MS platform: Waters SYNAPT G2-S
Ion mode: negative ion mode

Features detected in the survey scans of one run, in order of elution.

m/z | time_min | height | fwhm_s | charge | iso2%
550.894 | 11.79 | 1.8e2 | 44 | - | -
832.788 | 11.79 | 1.6e2 | 41 | - | -
822.694 | 11.85 | 3.1e2 | 92 | - | -
185.006 | 11.85 | 2.0e2 | 63 | - | -
290.857 | 11.85 | 1.9e2 | 76 | - | -
796.699 | 11.91 | 2.7e2 | 96 | - | -
265.947 | 11.91 | 2.5e2 | 32 | - | -
728.714 | 11.91 | 2.2e2 | 41 | - | -
847.744 | 11.91 | 2.2e2 | 48 | - | -
458.862 | 11.99 | 7.0e2 | 32 | - | -
848.711 | 11.99 | 3.6e2 | 79 | - | -
560.786 | 11.99 | 2.3e2 | 20 | - | -
172.941 | 11.99 | 2.0e2 | 48 | - | -
151.013 | 11.99 | 1.9e2 | 48 | - | -
197.962 | 11.99 | 1.8e2 | 36 | - | -
167.032 | 11.99 | 1.7e2 | 60 | - | -
542.823 | 12.05 | 5.9e2 | 21 | - | -
820.700 | 12.05 | 5.1e2 | 109 | - | -
748.772 | 12.05 | 4.1e2 | 104 | - | -
292.983 | 12.05 | 3.6e2 | 189 | - | -
280.894 | 12.05 | 2.4e2 | 28 | - | -
114.934 | 12.05 | 1.4e2 | 25 | - | -
612.800 | 12.13 | 4.6e2 | 56 | - | -
254.903 | 12.13 | 4.2e2 | 185 | - | -
240.995 | 12.13 | 2.9e2 | 93 | - | -
244.975 | 12.13 | 2.5e2 | 72 | - | -
816.772 | 12.13 | 1.8e2 | 44 | - | -
334.922 | 12.13 | 1.8e2 | 48 | - | -
782.718 | 12.13 | 1.7e2 | 36 | - | -
410.853 | 12.13 | 1.5e2 | 36 | - | -
321.170 | 12.18 | 8.6e2 | 23 | - | -
166.996 | 12.18 | 2.5e2 | 73 | - | -
460.858 | 12.18 | 2.5e2 | 99 | - | -
114.990 | 12.18 | 2.4e2 | 32 | - | -
142.929 | 12.18 | 1.7e2 | 41 | - | -
746.781 | 12.26 | 3.8e2 | 40 | - | -
848.739 | 12.26 | 3.1e2 | 20 | - | -
333.922 | 12.32 | 4.5e2 | 84 | - | -
246.034 | 12.32 | 3.0e2 | 48 | - | -
422.821 | 12.32 | 2.4e2 | 48 | - | -
386.933 | 12.32 | 2.3e2 | 32 | - | -
236.960 | 12.32 | 2.1e2 | 72 | - | -
140.980 | 12.32 | 1.6e2 | 33 | - | -
225.955 | 12.32 | 1.4e2 | 23 | - | -
824.704 | 12.38 | 2.0e2 | 33 | - | -
349.007 | 12.38 | 1.5e2 | 36 | - | -
550.891 | 12.38 | 1.5e2 | 36 | - | -
706.789 | 12.46 | 6.5e2 | 28 | - | -
474.833 | 12.46 | 5.4e2 | 225 | - | -
814.709 | 12.46 | 2.6e2 | 35 | - | -
678.796 | 12.46 | 2.5e2 | 49 | - | -
569.833 | 12.46 | 2.4e2 | 44 | - | -
482.904 | 12.46 | 1.9e2 | 48 | - | -
460.924 | 12.46 | 1.9e2 | 33 | - | -
771.730 | 12.46 | 1.6e2 | 41 | - | -
696.761 | 12.51 | 4.9e2 | 36 | - | -
187.097 | 12.51 | 4.2e2 | 127 | - | -
250.142 | 12.51 | 3.6e2 | 84 | - | -
173.009 | 12.51 | 3.5e2 | 60 | - | -
553.860 | 12.51 | 2.6e2 | 40 | - | -
728.704 | 12.51 | 2.0e2 | 40 | - | -
135.895 | 12.59 | 3.2e2 | 180 | - | -
531.093 | 12.59 | 2.9e2 | 60 | - | -
256.901 | 12.59 | 2.7e2 | 101 | - | -
812.747 | 12.59 | 2.7e2 | 23 | - | -
286.972 | 12.59 | 2.3e2 | 56 | - | -
353.194 | 12.59 | 2.3e2 | 36 | - | -
142.998 | 12.65 | 7.3e2 | 104 | - | -
425.251 | 12.65 | 6.4e2 | 33 | - | -
138.019 | 12.65 | 5.0e2 | 84 | - | -
144.045 | 12.65 | 3.4e2 | 41 | - | -
128.035 | 12.65 | 3.3e2 | 149 | - | -
574.765 | 12.65 | 3.0e2 | 48 | - | -
486.854 | 12.65 | 2.9e2 | 25 | - | -
510.873 | 12.65 | 2.1e2 | 48 | - | -
376.943 | 12.65 | 1.8e2 | 84 | - | -
686.735 | 12.65 | 1.8e2 | 28 | - | -
612.871 | 12.65 | 1.4e2 | 16 | - | -
395.124 | 12.73 | 4.5e2 | 36 | - | -
712.734 | 12.73 | 3.8e2 | 108 | - | -
814.755 | 12.73 | 3.8e2 | 45 | - | -
349.905 | 12.73 | 3.2e2 | 25 | - | -
599.080 | 12.73 | 2.9e2 | 53 | - | -
583.109 | 12.73 | 2.9e2 | 33 | - | -
294.177 | 12.73 | 2.0e2 | 28 | - | -
179.054 | 12.73 | 1.6e2 | 33 | - | -
121.029 | 12.79 | 4.1e2 | 56 | - | -
642.750 | 12.79 | 3.6e2 | 117 | - | -
377.156 | 12.79 | 3.6e2 | 28 | - | -
340.998 | 12.79 | 2.2e2 | 71 | - | -
808.727 | 12.79 | 1.9e2 | 43 | - | -
369.120 | 12.79 | 1.8e2 | 36 | - | -
278.968 | 12.79 | 1.7e2 | 56 | - | -
816.752 | 12.79 | 1.7e2 | 36 | - | -
194.083 | 12.79 | 1.3e2 | 20 | - | -
213.014 | 12.85 | 8.7e2 | 133 | - | -
406.848 | 12.85 | 5.5e2 | 53 | - | -
600.766 | 12.85 | 3.9e2 | 89 | - | -
447.135 | 12.85 | 3.7e2 | 53 | - | -
239.068 | 12.85 | 3.3e2 | 36 | - | -
100.925 | 12.85 | 1.5e2 | 33 | - | -
271.062 | 12.93 | 3.6e2 | 53 | - | -
294.180 | 12.93 | 3.5e2 | 33 | - | -
136.041 | 12.93 | 2.2e2 | 48 | - | -
233.153 | 12.93 | 1.9e2 | 40 | - | -
351.217 | 12.98 | 8.9e2 | 32 | - | -
196.023 | 12.98 | 4.3e2 | 32 | - | -
209.079 | 12.98 | 3.6e2 | 33 | - | -
376.897 | 12.98 | 2.6e2 | 53 | - | -
491.350 | 13.06 | 3.3e2 | 76 | - | -
569.823 | 13.06 | 2.4e2 | 36 | - | -
844.728 | 13.06 | 2.0e2 | 16 | - | -
770.688 | 13.06 | 1.7e2 | 36 | - | -
364.862 | 13.12 | 5.2e2 | 23 | - | -
502.832 | 13.12 | 4.2e2 | 96 | - | -
338.863 | 13.12 | 4.2e2 | 91 | - | -
350.890 | 13.12 | 4.0e2 | 68 | - | -
265.935 | 13.12 | 3.4e2 | 76 | - | -
434.848 | 13.12 | 2.4e2 | 119 | - | -
615.053 | 13.12 | 1.4e2 | 41 | - | -
266.932 | 13.20 | 5.4e2 | 23 | - | -
183.012 | 13.20 | 4.1e2 | 69 | - | -
333.933 | 13.20 | 3.8e2 | 48 | - | -
836.677 | 13.20 | 3.7e2 | 28 | - | -
335.222 | 13.20 | 3.0e2 | 40 | - | -
132.900 | 13.20 | 2.6e2 | 23 | - | -
433.866 | 13.20 | 1.9e2 | 20 | - | -
280.905 | 13.26 | 9.2e2 | 65 | - | -
820.694 | 13.26 | 8.9e2 | 12 | - | -
570.821 | 13.26 | 8.1e2 | 37 | - | -
418.876 | 13.26 | 7.6e2 | 15 | - | -
822.745 | 13.26 | 7.4e2 | 12 | - | -
668.752 | 13.26 | 7.2e2 | 20 | - | -
806.774 | 13.26 | 6.8e2 | 20 | - | -
516.808 | 13.26 | 6.5e2 | 76 | - | -
654.777 | 13.26 | 6.4e2 | 20 | - | -
621.835 | 13.26 | 6.3e2 | 20 | - | -
128.959 | 13.26 | 6.2e2 | 145 | - | -
474.835 | 13.26 | 6.0e2 | 40 | - | -
738.739 | 13.26 | 5.4e2 | 15 | - | -
796.695 | 13.26 | 4.9e2 | 20 | - | -
612.803 | 13.26 | 4.7e2 | 15 | - | -
324.886 | 13.26 | 4.7e2 | 20 | - | -
197.962 | 13.26 | 4.4e2 | 15 | - | -
664.816 | 13.26 | 4.3e2 | 20 | - | -
266.929 | 13.26 | 3.9e2 | 33 | - | -
689.820 | 13.26 | 3.7e2 | 73 | - | -
780.766 | 13.26 | 3.4e2 | 28 | - | -
670.757 | 13.26 | 3.1e2 | 33 | - | -
810.745 | 13.26 | 2.7e2 | 28 | - | -
542.820 | 13.32 | 1.0e3 | 45 | - | -
848.751 | 13.32 | 1.0e3 | 17 | - | -
626.778 | 13.32 | 9.5e2 | 25 | - | -
694.763 | 13.32 | 9.5e2 | 17 | - | -
322.889 | 13.32 | 9.5e2 | 117 | - | -
605.863 | 13.32 | 9.3e2 | 12 | - | -
390.875 | 13.32 | 9.0e2 | 48 | - | -
757.803 | 13.32 | 8.4e2 | 17 | - | -
558.791 | 13.32 | 7.6e2 | 81 | - | -
764.749 | 13.32 | 6.8e2 | 17 | - | -
764.792 | 13.32 | 6.6e2 | 20 | - | -
815.757 | 13.32 | 6.6e2 | 12 | - | -
528.844 | 13.32 | 6.3e2 | 12 | - | -
544.818 | 13.32 | 6.2e2 | 12 | - | -
710.736 | 13.32 | 6.1e2 | 56 | - | -
833.779 | 13.32 | 5.7e2 | 12 | - | -
848.707 | 13.32 | 5.5e2 | 17 | 1 | -
822.699 | 13.32 | 5.4e2 | 40 | - | -
586.793 | 13.32 | 5.0e2 | 25 | - | -
780.721 | 13.32 | 4.9e2 | 20 | - | -
835.753 | 13.32 | 4.0e2 | 20 | - | -
417.886 | 13.32 | 4.0e2 | 25 | - | -
839.722 | 13.32 | 3.9e2 | 20 | - | -
476.830 | 13.32 | 3.7e2 | 57 | - | -
569.832 | 13.32 | 3.7e2 | 17 | - | -
392.872 | 13.32 | 3.1e2 | 65 | - | -
342.867 | 13.40 | 3.9e2 | 40 | - | -
782.719 | 13.40 | 3.7e2 | 37 | - | -
274.883 | 13.40 | 3.7e2 | 48 | - | -
102.933 | 13.46 | 8.1e2 | 28 | - | -
141.936 | 13.46 | 6.2e2 | 17 | - | -
143.952 | 13.46 | 5.3e2 | 17 | - | -
186.932 | 13.46 | 4.6e2 | 20 | - | -
136.863 | 13.46 | 4.6e2 | 32 | - | -
384.852 | 13.46 | 3.7e2 | 23 | - | -
421.219 | 13.54 | 9.7e2 | 17 | - | -
280.619 | 13.54 | 7.9e2 | 16 | - | -
353.195 | 13.54 | 7.6e2 | 25 | - | -
330.835 | 13.54 | 4.6e2 | 16 | - | -
148.899 | 13.54 | 4.5e2 | 36 | - | -
149.994 | 13.59 | 9.2e2 | 40 | - | -
135.902 | 13.59 | 8.7e2 | 23 | - | -
173.871 | 13.59 | 7.5e2 | 23 | - | -
265.825 | 13.59 | 6.2e2 | 23 | - | -
261.848 | 13.59 | 6.1e2 | 20 | - | -
184.875 | 13.59 | 5.3e2 | 28 | - | -
224.060 | 13.59 | 4.8e2 | 16 | - | -
178.948 | 13.59 | 3.4e2 | 20 | - | -
407.808 | 13.67 | 4.9e2 | 16 | - | -
245.064 | 13.67 | 4.6e2 | 16 | - | -
311.830 | 13.67 | 4.2e2 | 23 | - | -
475.795 | 13.67 | 3.3e2 | 23 | - | -
137.900 | 13.67 | 3.1e2 | 33 | - | -
342.821 | 13.67 | 2.9e2 | 36 | - | -
330.873 | 13.67 | 2.6e2 | 52 | - | -
379.816 | 13.67 | 2.6e2 | 40 | - | -
359.866 | 13.73 | 6.4e2 | 36 | - | -
443.823 | 13.73 | 5.4e2 | 33 | - | -
193.916 | 13.73 | 5.3e2 | 23 | - | -
225.895 | 13.73 | 5.2e2 | 28 | - | -
191.934 | 13.73 | 4.9e2 | 25 | - | -
418.839 | 13.73 | 4.4e2 | 31 | - | -
279.855 | 13.73 | 3.9e2 | 40 | - | -
618.770 | 13.73 | 3.7e2 | 23 | - | -
174.877 | 13.73 | 3.2e2 | 12 | - | -
537.762 | 13.73 | 3.0e2 | 25 | - | -
346.836 | 13.73 | 2.8e2 | 48 | - | -
627.767 | 13.73 | 2.3e2 | 31 | - | -
358.869 | 13.73 | 2.0e2 | 48 | - | -
221.875 | 13.73 | 1.6e2 | 28 | - | -
378.775 | 13.73 | 1.3e2 | 20 | - | -
365.882 | 13.79 | 1.0e3 | 61 | - | -
291.880 | 13.79 | 9.6e2 | 40 | - | -
211.907 | 13.79 | 8.5e2 | 56 | - | -
350.853 | 13.79 | 7.1e2 | 35 | - | -
237.906 | 13.79 | 6.4e2 | 40 | - | -
391.839 | 13.79 | 6.0e2 | 59 | - | -
229.873 | 13.79 | 5.9e2 | 48 | - | -
624.788 | 13.79 | 5.6e2 | 23 | - | -
206.974 | 13.79 | 5.5e2 | 40 | - | -
233.929 | 13.79 | 5.5e2 | 36 | - | -
388.797 | 13.79 | 5.2e2 | 20 | - | -
185.883 | 13.79 | 5.0e2 | 44 | - | -
427.852 | 13.79 | 5.0e2 | 64 | - | -
605.746 | 13.79 | 4.8e2 | 20 | - | -
241.902 | 13.79 | 4.7e2 | 48 | - | -
260.861 | 13.79 | 4.4e2 | 15 | - | -
439.881 | 13.79 | 4.4e2 | 56 | - | -
245.894 | 13.79 | 3.8e2 | 36 | - | -
437.805 | 13.79 | 3.3e2 | 33 | - | -
210.948 | 13.79 | 3.3e2 | 56 | - | -
422.814 | 13.79 | 3.2e2 | 28 | - | -
162.932 | 13.79 | 3.1e2 | 40 | - | -
543.777 | 13.79 | 2.9e2 | 36 | - | -
437.841 | 13.79 | 2.9e2 | 35 | - | -
329.836 | 13.79 | 2.8e2 | 28 | - | -
369.858 | 13.79 | 2.4e2 | 48 | - | -
190.872 | 13.79 | 2.1e2 | 28 | - | -
496.774 | 13.79 | 2.1e2 | 44 | - | -
278.851 | 13.87 | 7.9e2 | 28 | - | -
218.867 | 13.87 | 6.8e2 | 31 | - | -
161.925 | 13.87 | 6.8e2 | 40 | - | -
206.971 | 13.87 | 5.8e2 | 36 | - | -
463.761 | 13.87 | 5.2e2 | 23 | - | -
285.905 | 13.87 | 5.2e2 | 23 | - | -
395.775 | 13.87 | 5.1e2 | 20 | - | -
354.830 | 13.87 | 4.4e2 | 40 | - | -
339.825 | 13.87 | 3.6e2 | 43 | - | -
456.783 | 13.87 | 3.3e2 | 56 | - | -
591.711 | 13.87 | 3.1e2 | 21 | - | -
339.913 | 13.87 | 2.6e2 | 28 | - | -
543.817 | 13.87 | 2.6e2 | 63 | - | -
478.764 | 13.87 | 2.5e2 | 48 | - | -
466.847 | 13.87 | 2.2e2 | 59 | - | -
531.746 | 13.87 | 2.0e2 | 15 | - | -
303.910 | 13.87 | 2.0e2 | 44 | - | -
637.715 | 13.87 | 1.5e2 | 28 | - | -
143.935 | 13.92 | 9.6e2 | 40 | - | -
482.805 | 13.92 | 5.9e2 | 33 | - | -
166.910 | 13.92 | 5.5e2 | 41 | - | -
117.936 | 13.92 | 5.1e2 | 36 | - | -
339.822 | 13.92 | 3.4e2 | 25 | - | -
576.746 | 13.92 | 2.7e2 | 35 | - | -
506.760 | 13.92 | 2.5e2 | 33 | - | -
226.874 | 13.92 | 1.9e2 | 31 | - | -
741.716 | 13.92 | 1.7e2 | 28 | - | -
642.734 | 13.92 | 1.6e2 | 56 | - | -
473.752 | 13.92 | 1.5e2 | 20 | - | -
643.739 | 13.92 | 1.5e2 | 28 | - | -
241.897 | 14.00 | 5.7e2 | 40 | - | -
428.788 | 14.00 | 5.7e2 | 31 | - | -
323.850 | 14.00 | 5.3e2 | 28 | - | -
152.923 | 14.00 | 4.4e2 | 33 | - | -
385.866 | 14.00 | 2.9e2 | 60 | - | -
490.802 | 14.00 | 1.9e2 | 31 | - | -
542.771 | 14.00 | 1.7e2 | 33 | - | -
596.687 | 14.00 | 1.6e2 | 35 | - | -
410.778 | 14.00 | 1.6e2 | 40 | - | -
563.719 | 14.00 | 1.6e2 | 24 | - | -
271.872 | 14.06 | 5.9e2 | 56 | - | -
290.883 | 14.06 | 3.7e2 | 56 | - | -
392.778 | 14.06 | 3.1e2 | 52 | - | -
357.865 | 14.06 | 2.8e2 | 33 | - | -
534.833 | 14.06 | 2.0e2 | 25 | - | -
267.897 | 14.06 | 1.7e2 | 36 | - | -
340.863 | 14.06 | 1.6e2 | 67 | - | -
187.880 | 14.06 | 1.5e2 | 56 | - | -
511.843 | 14.14 | 3.9e2 | 48 | - | -
185.886 | 14.14 | 2.0e2 | 44 | - | -
395.856 | 14.14 | 1.6e2 | 31 | - | -
189.001 | 14.14 | 1.3e2 | 39 | - | -
650.749 | 14.20 | 3.4e2 | 59 | - | -
272.879 | 14.20 | 2.5e2 | 48 | - | -
408.846 | 14.20 | 2.3e2 | 23 | - | -
611.800 | 14.20 | 2.3e2 | 36 | - | -
595.795 | 14.20 | 2.0e2 | 44 | - | -
190.888 | 14.20 | 1.2e2 | 35 | - | -
339.866 | 14.25 | 4.2e2 | 49 | - | -
241.881 | 14.25 | 4.1e2 | 59 | - | -
313.844 | 14.25 | 1.4e2 | 36 | - | -
341.859 | 14.33 | 1.9e2 | 60 | - | -
339.910 | 14.33 | 1.7e2 | 23 | - | -
387.827 | 14.33 | 1.3e2 | 56 | - | -
199.940 | 14.39 | 2.2e2 | 59 | - | -
508.870 | 14.39 | 9.1e1 | 23 | - | -
244.885 | 14.47 | 2.2e2 | 28 | - | -
407.813 | 14.47 | 1.7e2 | 31 | - | -
309.866 | 14.52 | 2.6e2 | 48 | - | -
435.847 | 14.52 | 1.4e2 | 28 | - | -
159.893 | 14.66 | 2.7e2 | 71 | - | -
377.853 | 14.66 | 1.9e2 | 35 | - | -
164.956 | 14.72 | 1.7e2 | 28 | - | -
